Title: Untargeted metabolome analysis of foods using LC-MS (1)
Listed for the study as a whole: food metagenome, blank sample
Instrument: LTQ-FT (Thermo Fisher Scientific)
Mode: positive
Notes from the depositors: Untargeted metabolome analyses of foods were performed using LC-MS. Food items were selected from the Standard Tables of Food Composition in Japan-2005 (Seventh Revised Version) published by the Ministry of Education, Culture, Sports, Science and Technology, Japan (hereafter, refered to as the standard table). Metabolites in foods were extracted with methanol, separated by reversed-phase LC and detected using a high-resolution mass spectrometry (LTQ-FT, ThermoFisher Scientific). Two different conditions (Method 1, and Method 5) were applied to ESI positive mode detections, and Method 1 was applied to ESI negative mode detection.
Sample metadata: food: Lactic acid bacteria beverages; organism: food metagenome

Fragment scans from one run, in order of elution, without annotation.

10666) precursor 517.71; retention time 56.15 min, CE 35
500.5234	100
479.6780	68
426.7697	64
427.5259	51
499.4199	50
237.0261	47
490.5778	35
429.3672	29
483.3481	26
390.3351	19
417.1845	17
485.1145	17
480.7810	17
432.3272	14
343.3842	10
481.4100	9

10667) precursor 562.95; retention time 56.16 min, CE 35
544.6904	100
545.3916	49
427.2274	47
488.2318	35
543.9053	30
296.8839	28
526.8502	26
417.4250	20
256.2758	20
517.2255	19
413.1828	18
207.1031	17
377.4243	14
359.2446	12
501.9164	12
433.4548	11
266.7882	10
508.2458	10
367.8373	10
464.2891	10
548.8113	9
367.0286	8

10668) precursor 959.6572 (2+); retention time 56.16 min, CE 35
1911.7208	100
1917.1506	46
1803.7844	37
1866.5197	34
1868.6613	33
1086.9277	31
1902.8402	25
1801.6833	24
1893.4050	23
954.7720	22
1898.6610	21
1873.9476	21
1919.2728	19
1777.9196	18
1910.8864	16
1639.8103	16
1323.3650	14
1887.2516	13
1890.1926	12
1908.3168	12
1768.0470	12
1871.7748	11

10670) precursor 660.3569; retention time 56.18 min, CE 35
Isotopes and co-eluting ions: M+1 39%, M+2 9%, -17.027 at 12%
319.1915	100
301.2428	8
642.7112	5
481.0600	5
480.3701	5
273.3004	4
324.9981	4

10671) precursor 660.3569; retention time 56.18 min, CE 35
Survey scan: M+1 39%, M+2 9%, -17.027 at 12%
320.3774	100
480.3313	65
643.4432	35
227.1939	17
549.2326	17
264.2329	15
325.2777	14
201.8100	13
505.2192	12
463.1082	11
481.0916	11
273.3188	7

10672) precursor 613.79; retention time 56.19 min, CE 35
595.2280	100
512.9954	73
602.4438	57
576.4775	53
542.5770	52
577.3621	42
510.0781	33
596.5629	32
362.9993	28
356.0015	27
552.2545	23
309.3438	22
386.3637	19
597.2416	18
449.3915	17
531.1608	17
535.9387	16
486.2879	16
422.0611	14
354.3632	14
558.2208	12
373.0588	9

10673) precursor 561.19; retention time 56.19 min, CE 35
543.3078	100
547.0794	50
514.8054	45
441.2593	34
525.0923	30
469.7122	26
494.2173	25
542.5848	24
497.2342	22
544.6765	22
515.4372	21
355.2780	18
437.4948	17
318.0718	10
461.6599	10

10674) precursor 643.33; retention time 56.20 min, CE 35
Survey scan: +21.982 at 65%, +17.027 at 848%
625.3572	100
607.1199	68
501.4702	37
319.0073	34
552.3843	31
614.0616	29
419.6564	26
537.3535	21
595.0328	20
340.9926	18
481.7399	18
441.4792	15
499.4497	14
426.9355	13

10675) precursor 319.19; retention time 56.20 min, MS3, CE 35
301.2371	100
273.2903	52
255.1971	36
283.1045	14

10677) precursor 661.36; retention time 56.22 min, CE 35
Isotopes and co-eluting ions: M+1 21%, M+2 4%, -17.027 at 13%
320.2878	100
319.2394	73
273.2949	8
481.0580	8
481.8397	6
643.4978	5
325.9615	4

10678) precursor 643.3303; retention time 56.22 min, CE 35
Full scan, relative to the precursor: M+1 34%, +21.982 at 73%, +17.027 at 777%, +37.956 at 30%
481.2687	100
411.0172	36
634.4966	30
597.1238	28
463.2903	18
308.9332	13
586.5847	12
616.3674	12

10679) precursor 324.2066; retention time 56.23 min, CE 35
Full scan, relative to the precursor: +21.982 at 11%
268.1655	100

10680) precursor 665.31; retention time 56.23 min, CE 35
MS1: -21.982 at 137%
503.3785	100
504.5111	3

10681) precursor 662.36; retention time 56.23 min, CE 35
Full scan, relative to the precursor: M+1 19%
319.1928	100
320.3208	84
321.3187	74
643.9579	22
422.2851	19
500.7015	16
482.9546	15
482.2141	13
489.6738	10
465.3013	8
273.1220	8
301.0872	7
464.2192	7
617.4408	6
385.2726	6
457.3217	5
255.2126	5
463.3918	5
285.3237	5
562.5603	5
274.3295	4
289.1113	4

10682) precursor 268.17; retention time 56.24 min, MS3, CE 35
212.1211	100
252.1844	5

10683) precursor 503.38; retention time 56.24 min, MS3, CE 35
309.0593	100

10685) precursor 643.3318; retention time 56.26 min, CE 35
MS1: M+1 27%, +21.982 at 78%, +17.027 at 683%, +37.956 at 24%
481.2578	100
625.4431	52
463.0092	41
636.2470	37
319.3979	25
601.7916	24
595.9121	23
316.2589	21
273.1516	20
417.4056	19
596.9855	19
555.4774	19
560.8335	18
428.4126	18
551.2039	16
427.4147	16
584.1608	11
222.9743	10
605.6110	9
525.3002	9
218.9223	7
463.6617	6

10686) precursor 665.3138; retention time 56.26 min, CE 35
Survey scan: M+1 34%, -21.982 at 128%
503.3405	100
504.4303	6

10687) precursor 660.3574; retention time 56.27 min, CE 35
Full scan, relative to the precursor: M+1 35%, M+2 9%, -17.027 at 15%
320.2568	100
319.2461	95
321.2833	76
500.1133	33
644.5452	18
482.1627	17
431.3572	10
302.0042	9
581.8062	8
273.2346	8
325.9576	7
491.2421	5
275.2713	5
461.4336	4
560.8104	4
481.0460	4
303.2635	4
255.0715	3

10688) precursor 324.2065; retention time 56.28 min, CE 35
268.1617	100

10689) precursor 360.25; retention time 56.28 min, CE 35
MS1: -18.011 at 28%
343.1385	100
342.2246	75
289.2848	72
311.1447	55
325.2047	36
329.1098	28
247.1299	25
351.3333	23
315.0687	20
225.1226	20
179.0996	19
293.2730	16
250.7599	16
332.3057	16
297.1441	14
307.2106	13
265.3048	13
312.1220	13
245.2534	12
164.9935	9
213.0867	9
279.0637	9

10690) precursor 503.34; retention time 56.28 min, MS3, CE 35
142.8789	100

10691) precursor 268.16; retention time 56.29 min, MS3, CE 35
212.0705	100
252.2307	7

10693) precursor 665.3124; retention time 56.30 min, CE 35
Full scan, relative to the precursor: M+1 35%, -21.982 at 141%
503.4388	100
504.3854	5

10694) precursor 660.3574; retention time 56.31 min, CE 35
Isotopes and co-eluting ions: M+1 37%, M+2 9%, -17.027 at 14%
319.1399	100
320.2597	96
321.3170	67
644.6867	24
422.2593	14
581.2979	11
274.2777	11
500.7942	11
303.1165	7
341.2863	7
483.2479	7
465.0880	6
482.5530	5
582.0760	3
325.7727	3
460.6777	3

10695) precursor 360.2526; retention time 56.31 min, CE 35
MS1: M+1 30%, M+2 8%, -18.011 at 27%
342.0752	100
343.0876	46
324.9206	30
210.9824	18
314.8561	15
207.0272	11
297.2176	11
311.3220	10
217.1210	9
289.1175	9
271.2410	6
177.1995	4
147.1678	4
265.2350	4
223.1873	4
232.8369	3

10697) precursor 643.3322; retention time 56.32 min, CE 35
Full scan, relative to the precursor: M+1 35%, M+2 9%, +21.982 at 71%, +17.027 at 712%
632.2224	100
626.1972	91
482.3496	71
512.4495	46
577.2779	38
554.0818	15
603.0342	8

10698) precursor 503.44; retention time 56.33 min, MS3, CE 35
383.1802	100
443.7363	46
198.7976	35

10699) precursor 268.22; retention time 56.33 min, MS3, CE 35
212.0728	100
252.1252	5

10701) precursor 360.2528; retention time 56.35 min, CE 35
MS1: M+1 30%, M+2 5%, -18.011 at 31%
342.8799	100
342.0479	64
324.6752	43
325.3591	30
243.2472	27
329.2179	26
207.1495	16
319.2117	15
287.2114	15
311.1874	13
141.1192	10
180.1712	9
313.3501	9
269.7373	7
199.9499	7
295.2399	6
294.0737	6
213.2708	6
229.9089	5
289.0056	5
201.1667	4
297.0318	4

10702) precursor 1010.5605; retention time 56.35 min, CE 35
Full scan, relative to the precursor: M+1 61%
879.6627	100
920.0067	13
950.3655	11
992.3674	10
896.2156	9
496.6717	4

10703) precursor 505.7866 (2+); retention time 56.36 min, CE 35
879.3923	100
545.3268	54
466.2123	32
488.2726	17
652.5156	14
673.4039	13
880.5529	11
780.3106	10
440.3861	10
359.3501	9
474.2069	9
786.6141	9
482.8405	7
487.1820	6
861.7405	6
242.1583	6
862.4494	6
338.0532	6
293.1508	4
546.5859	4
315.4418	4
414.4748	4

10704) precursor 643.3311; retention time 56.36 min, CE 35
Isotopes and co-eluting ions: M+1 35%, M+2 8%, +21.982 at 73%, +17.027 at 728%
626.2474	100
380.1425	77
597.8847	67
319.2293	66
480.1841	56
627.1542	55
481.3624	54
581.4512	54
499.9965	40
552.3635	38
463.2427	30
387.2082	28
452.6951	25
568.2927	23
603.4985	17

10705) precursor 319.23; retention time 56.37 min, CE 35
301.2671	100
273.1790	72
255.2010	37
283.1757	10
259.1971	6
193.1890	5
231.0700	3

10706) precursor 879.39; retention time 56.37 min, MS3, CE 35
652.3207	100
861.6179	35
466.3828	25
780.4805	15
524.4126	15
443.2470	14
762.4102	14
396.2098	13
638.3467	11
528.3918	10
589.2248	10
425.1816	10
772.3102	8
315.1408	5
414.1755	4
627.2760	4
438.3781	4
624.2168	3
750.2686	3
366.8522	3

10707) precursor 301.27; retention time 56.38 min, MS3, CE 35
283.1571	100
255.2510	70
273.1319	48
259.0287	18
179.1508	11
227.4169	7
172.8062	6
145.0258	6
264.9573	6
192.9378	5
241.2968	5
191.1874	3

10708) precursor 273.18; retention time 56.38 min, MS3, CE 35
255.2411	100
177.1936	9
191.1274	7
199.0387	5
226.9743	5

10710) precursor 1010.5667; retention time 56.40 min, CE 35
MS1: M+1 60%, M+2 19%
879.5203	100
995.7861	35
996.5143	28
416.4023	14
750.0109	14
409.0818	10
335.8033	7

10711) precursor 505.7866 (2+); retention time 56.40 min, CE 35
879.4362	100
545.3044	86
466.2346	44
652.4987	28
488.3710	17
440.2651	14
780.2055	14
482.7250	10
673.1788	10
338.0698	8
880.4799	7
341.4789	6
414.2731	6
496.8301	6
673.8680	6
862.4435	5
527.9229	5
467.3643	5
656.1282	5
493.1294	4
426.2660	4
359.2078	4

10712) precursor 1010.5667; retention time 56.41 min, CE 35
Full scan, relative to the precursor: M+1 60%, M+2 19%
993.4387	100
830.6907	62
952.8479	59
880.7122	53
361.8643	44
673.3801	27
921.3549	16

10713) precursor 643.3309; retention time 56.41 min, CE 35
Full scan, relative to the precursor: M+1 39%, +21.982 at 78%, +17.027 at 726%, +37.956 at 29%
598.1151	100
621.1613	86
482.3883	81
600.1083	68
542.2234	60
602.8792	54
233.8056	51
536.8267	37
553.8688	31
441.2661	28
626.3034	28
627.6655	25
511.5056	22
528.5658	22
581.2525	21
446.5412	21
606.1160	21
634.9555	16
510.4129	12

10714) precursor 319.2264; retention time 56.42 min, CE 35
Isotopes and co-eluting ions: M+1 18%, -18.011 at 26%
301.2530	100
273.2971	72
255.2113	37
283.2975	12
193.1950	4
241.2542	4
261.2574	3

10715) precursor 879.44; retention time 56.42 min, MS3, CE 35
652.3871	100
780.0734	41
861.6825	39
524.1573	21
466.1068	18
862.6714	15
762.5381	14
556.5015	13
623.9398	13
369.5431	12
525.1977	12
338.2726	11
751.3751	8
298.0267	8
589.5770	7
252.3574	7
426.0729	6
479.2817	6
414.2935	5
280.1664	5
269.7958	4
780.7905	4

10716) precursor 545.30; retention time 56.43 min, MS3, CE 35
414.3784	100
315.2012	99
528.4355	64
298.1614	39
413.7729	37
204.2027	23
527.4207	15
170.0991	13
511.4001	10
415.3176	7
287.2837	6

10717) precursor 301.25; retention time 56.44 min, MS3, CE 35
283.2930	100
255.2480	49
273.2239	49
243.2686	15
178.8786	9
241.1723	8
205.0305	7
259.2666	6
193.1435	5
147.0640	5
173.2234	5
265.2451	5
213.2805	4
191.1470	4

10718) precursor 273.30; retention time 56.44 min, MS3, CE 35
255.2713	100
191.2322	10
199.4330	7
217.3251	5
163.1587	5
135.1445	4
215.4282	4
245.3517	3

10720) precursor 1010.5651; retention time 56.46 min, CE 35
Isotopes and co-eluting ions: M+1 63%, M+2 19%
879.2478	100
936.7256	59
848.1448	59
501.8175	49
879.8964	48
545.1447	21
443.2843	18

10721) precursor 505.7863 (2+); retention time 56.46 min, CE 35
879.5060	100
545.4362	54
466.2210	32
440.2959	30
652.3323	26
673.4025	16
496.7349	14
780.3203	13
338.1229	11
242.2600	9
527.3471	9
426.1231	9
574.7341	6
488.3014	6
341.6686	5
230.9651	4
880.4094	4
487.4770	4
528.5389	4
461.4947	4
328.2944	3

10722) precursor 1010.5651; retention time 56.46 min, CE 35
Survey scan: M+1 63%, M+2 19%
988.8221	100
880.6633	96
879.4199	27
993.7319	25
998.2900	19

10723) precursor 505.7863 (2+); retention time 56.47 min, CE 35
879.3853	100
545.3105	66
466.2426	48
880.6660	29
880.0461	21
780.3907	21
546.4217	20
652.2872	19
673.3086	14
359.1749	11
488.1426	10
338.0414	9
467.1922	8
426.4208	7
483.0946	7
496.6962	7
440.3611	7
230.9935	7
786.5335	6
385.4894	4
781.5606	4
542.3004	4

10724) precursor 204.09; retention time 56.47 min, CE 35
168.0230	100
143.9305	80
113.9609	46
125.9328	45
186.0298	43
138.0300	29
156.0316	24
95.9138	11
145.0154	11
150.0277	10
126.9327	9
161.9524	7

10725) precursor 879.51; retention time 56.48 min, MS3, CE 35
652.5149	100
466.4059	62
861.4650	62
780.5768	29
426.3530	21
589.5004	17
635.2419	13
762.5981	12
315.1084	12
414.2726	11
443.6589	10
623.8469	8
833.4726	8

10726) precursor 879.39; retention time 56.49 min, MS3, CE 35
652.4435	100
861.4238	37
780.5154	15
323.7190	14
414.4346	12
663.6132	10
329.9567	10
524.5446	7
266.9984	5

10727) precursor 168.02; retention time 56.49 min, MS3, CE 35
150.0221	100
125.8722	84
109.9229	73
137.8699	29
127.0191	15
98.0777	7
80.9478	5
107.7164	3

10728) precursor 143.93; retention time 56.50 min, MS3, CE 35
125.9925	100

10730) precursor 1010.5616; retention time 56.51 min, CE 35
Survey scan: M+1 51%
656.1153	100
968.4946	41
546.3947	29
565.5212	24
881.0778	20
672.4867	16
989.4365	12
880.3990	12
993.6339	11

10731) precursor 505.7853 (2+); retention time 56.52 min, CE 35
545.3110	100
879.4180	97
466.2029	71
880.3610	54
652.3145	39
440.2564	31
673.3809	27
338.2065	20
546.3715	20
780.4376	17
786.4103	14
497.2285	12
467.3073	10
653.5659	10
488.6560	10
483.1626	10
359.1467	10
242.1847	9
426.7685	8
487.7541	7
881.0977	6
341.2438	6

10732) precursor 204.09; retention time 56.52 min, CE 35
167.9588	100
143.9357	96
186.0731	60
113.9301	48
125.9267	46
138.0310	25
156.0122	17
95.9867	11
144.9947	9
150.0540	7
126.8968	7
96.9463	6
173.9211	5
186.9408	5
162.1806	4

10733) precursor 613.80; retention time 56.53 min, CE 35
595.0211	100
595.8660	69
460.3497	56
432.8478	53
548.3531	40
577.9902	35
443.6617	34
497.4326	32
287.0598	32
573.3132	28
442.6989	26
575.6511	25
515.3246	25
451.0827	23
534.2098	23
511.1089	17
426.4607	17
550.2135	15
558.7381	13
335.0741	10

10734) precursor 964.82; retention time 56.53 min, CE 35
783.4022	100
944.7917	56
435.0572	47
937.6273	42
893.8991	32
852.4183	29
483.7690	24
807.4891	16
945.9625	14
868.6704	11
771.3316	10
321.0341	9
